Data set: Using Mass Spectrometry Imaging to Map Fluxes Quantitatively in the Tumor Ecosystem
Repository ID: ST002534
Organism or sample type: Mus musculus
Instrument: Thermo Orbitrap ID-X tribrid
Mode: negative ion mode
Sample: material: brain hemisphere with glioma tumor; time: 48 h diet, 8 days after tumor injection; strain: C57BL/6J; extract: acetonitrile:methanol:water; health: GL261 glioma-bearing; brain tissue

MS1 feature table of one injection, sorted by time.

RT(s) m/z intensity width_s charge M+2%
540 88.040 7.2e3 19 - -
540 83.025 5.5e3 42 - -
540 134.047 5.4e3 19 - -
540 129.019 5.3e3 11 - -
540 318.511 2.0e3 11 - -
540 129.056 1.9e3 15 - -
540 136.965 1.8e3 10 - -
542 237.025 1.6e4 13 - -
542 102.056 2.8e3 25 - -
542 78.967 1.4e3 9 - -
544 166.054 6.4e3 40 - -
544 163.025 5.6e3 10 - -
544 87.009 5.3e3 15 - -
544 85.030 5.2e3 10 - -
544 320.978 3.6e3 10 - -
544 144.975 3.4e3 23 - -
544 267.036 3.0e3 15 - -
544 74.025 3.0e3 29 - -
544 87.004 3.0e3 25 - -
544 148.040 2.7e3 17 - -
544 454.021 2.4e3 13 - -
544 116.072 2.2e3 19 - -
544 74.991 2.0e3 44 - -
544 760.903 1.8e3 36 - -
544 219.015 1.7e3 9 - -
544 145.014 1.4e3 15 - -
546 75.962 4.7e3 13 - -
546 629.987 3.3e3 13 - -
546 80.965 2.9e3 13 - -
546 629.980 2.6e3 13 - -
546 326.845 2.3e3 46 - -
546 278.056 1.6e3 15 - -
546 215.937 1.5e3 32 - -
546 244.872 1.5e3 42 - -
546 612.760 1.4e3 11 - -
548 91.021 2.4e4 9 - -
548 116.927 6.4e3 13 - -
548 234.920 6.1e3 23 - -
548 173.495 5.1e3 15 - -
548 93.019 4.3e3 25 - -
548 93.000 3.8e3 9 - -
548 99.020 3.7e3 42 - -
548 274.877 3.6e3 21 - -
548 172.958 3.4e3 11 - -
548 117.929 3.4e3 15 - -
548 572.808 2.6e3 40 - -
548 476.003 1.9e3 13 - -
548 653.933 1.5e3 13 - -
550 94.990 1.2e4 35 - -
550 92.022 5.8e3 13 - -
550 237.007 2.0e3 9 - -
550 77.970 1.9e3 19 - -
550 276.880 1.8e3 23 - -
550 97.041 1.6e3 56 - -
552 85.030 5.0e3 27 - -
552 521.983 4.2e3 9 - -
552 90.971 3.7e3 8 - -
552 200.953 3.0e3 52 - -
552 107.934 2.2e3 42 - -
552 125.900 2.0e3 34 - -
552 116.035 1.9e3 13 - -
554 194.906 1.8e4 13 - -
554 157.949 6.3e3 31 - -
554 102.056 2.9e3 25 - -
554 514.954 2.2e3 13 - -
554 96.009 1.7e3 36 - -
554 91.030 1.6e3 23 - -
556 338.989 1.2e4 10 - -
556 96.960 7.2e3 21 - -
556 100.986 5.2e3 8 - -
556 168.991 3.5e3 10 - -
556 256.872 3.2e3 44 - -
556 147.030 2.6e3 10 - -
556 608.880 2.0e3 23 - -
556 116.072 2.0e3 25 - -
556 131.035 1.6e3 62 - -
556 102.020 1.5e3 25 - -
558 99.926 1.1e4 17 - -
558 166.054 6.3e3 15 - -
558 195.906 4.3e3 17 - -
558 351.311 4.1e3 13 - -
558 154.947 4.1e3 29 - -
558 172.958 4.1e3 25 - -
558 130.087 3.0e3 13 - -
558 87.003 2.1e3 21 - -
558 309.046 1.8e3 17 - -
558 196.895 1.6e3 25 - -
558 100.926 1.4e3 15 - -
559 176.961 1.1e4 35 - -
559 93.019 4.4e3 10 - -
559 748.772 1.8e3 21 - -
561 549.850 5.3e3 66 - -
561 75.962 4.0e3 12 - -
561 121.029 3.5e3 54 - -
561 116.035 1.7e3 8 - -
563 350.914 1.7e4 12 - -
563 92.022 7.2e3 25 - -
563 550.831 6.6e3 93 - -
563 90.971 5.2e3 29 - -
563 123.902 5.1e3 17 - -
563 130.087 4.2e3 43 - -
563 231.015 3.5e3 12 - -
565 158.950 6.7e3 21 - -
565 157.123 6.0e3 27 - -
565 83.025 5.7e3 27 - -
565 570.849 4.6e3 33 - -
565 148.040 3.1e3 23 - -
565 726.790 2.9e3 25 - -
565 135.045 2.2e3 12 - -
565 124.040 2.1e3 8 - -
565 461.868 2.0e3 13 - -
565 358.907 1.9e3 31 - -
565 115.040 1.8e3 37 - -
565 388.868 1.8e3 27 - -
565 452.843 1.5e3 33 - -
565 594.794 1.5e3 25 - -
567 272.934 3.0e3 147 - -
569 372.890 3.2e3 50 - -
569 77.970 2.0e3 10 - -
571 174.988 2.1e4 10 - -
571 96.970 7.1e3 47 - -
571 96.960 6.5e3 33 - -
571 75.962 4.3e3 14 - -
571 144.975 3.8e3 33 - -
571 189.004 2.9e3 10 - -
571 118.918 2.4e3 8 - -
571 129.019 1.9e3 37 - -
571 130.051 1.6e3 74 - -
571 637.831 1.5e3 31 - -
573 175.960 9.5e3 31 - -
573 88.040 7.4e3 29 - -
573 87.009 4.9e3 21 - -
573 105.936 4.4e3 67 - -
573 352.925 4.2e3 192 - -
573 178.051 4.1e3 48 - -
573 102.056 3.9e3 35 - -
573 80.965 3.0e3 23 - -
573 274.877 2.4e3 14 - -
573 272.888 2.3e3 69 - -
573 632.776 1.6e3 31 - -
573 210.992 1.6e3 10 - -
573 530.821 1.4e3 16 - -
573 90.010 1.4e3 43 - -
575 157.949 5.6e3 21 - -
575 93.009 2.2e3 12 - -
575 96.009 1.9e3 23 - -
575 100.040 1.8e3 23 - -
575 334.849 1.6e3 62 - -
575 116.035 1.6e3 14 - -
577 350.914 1.2e4 16 - -
577 96.977 6.5e3 40 - -
577 98.025 4.7e3 25 - -
577 85.030 3.7e3 12 - -
577 114.934 2.4e3 8 - -
577 170.997 1.6e3 19 - -
579 126.905 1.4e4 293 - -
579 112.937 3.5e3 8 - -
579 111.020 2.0e3 43 - -
579 77.970 2.0e3 10 - -
579 129.056 1.9e3 52 - -
581 724.831 3.9e3 51 - -
581 154.062 2.7e3 37 - -
581 118.918 2.2e3 16 - -
581 236.928 1.4e3 12 - -
583 134.047 5.0e3 33 - -
583 162.982 2.5e3 73 - -
583 748.776 2.1e3 16 - -
583 452.844 1.9e3 39 - -
583 654.884 1.8e3 31 - -
583 648.822 1.7e3 109 - -
583 678.831 1.6e3 81 - -
583 113.036 1.6e3 25 - -
583 584.938 1.5e3 29 - -
585 174.953 2.4e4 33 - -
585 112.937 1.9e4 10 - -
585 304.068 6.3e3 10 - -
585 179.056 2.6e3 47 - -
585 97.041 2.0e3 39 - -
585 114.934 1.6e3 16 - -
587 286.057 7.7e3 10 - -
587 480.032 7.2e3 10 - -
587 570.848 6.4e3 33 - -
587 550.833 5.4e3 19 - -
587 200.953 2.4e3 16 - -
587 233.030 2.2e3 16 - -
587 101.061 1.6e3 52 - -
589 327.840 2.2e3 25 - -
589 175.025 1.9e3 14 - -
589 124.040 1.9e3 25 - -
589 84.009 1.5e3 47 - -
589 96.009 1.4e3 14 - -
591 302.052 2.8e4 10 1 -
591 88.040 6.9e3 10 - -
591 240.052 5.9e3 8 - -
591 157.949 5.9e3 12 - -
591 100.986 5.8e3 39 - -
591 157.123 5.4e3 19 - -
591 159.527 3.8e3 10 - -
591 110.025 3.3e3 12 - -
591 114.020 1.6e3 14 - -
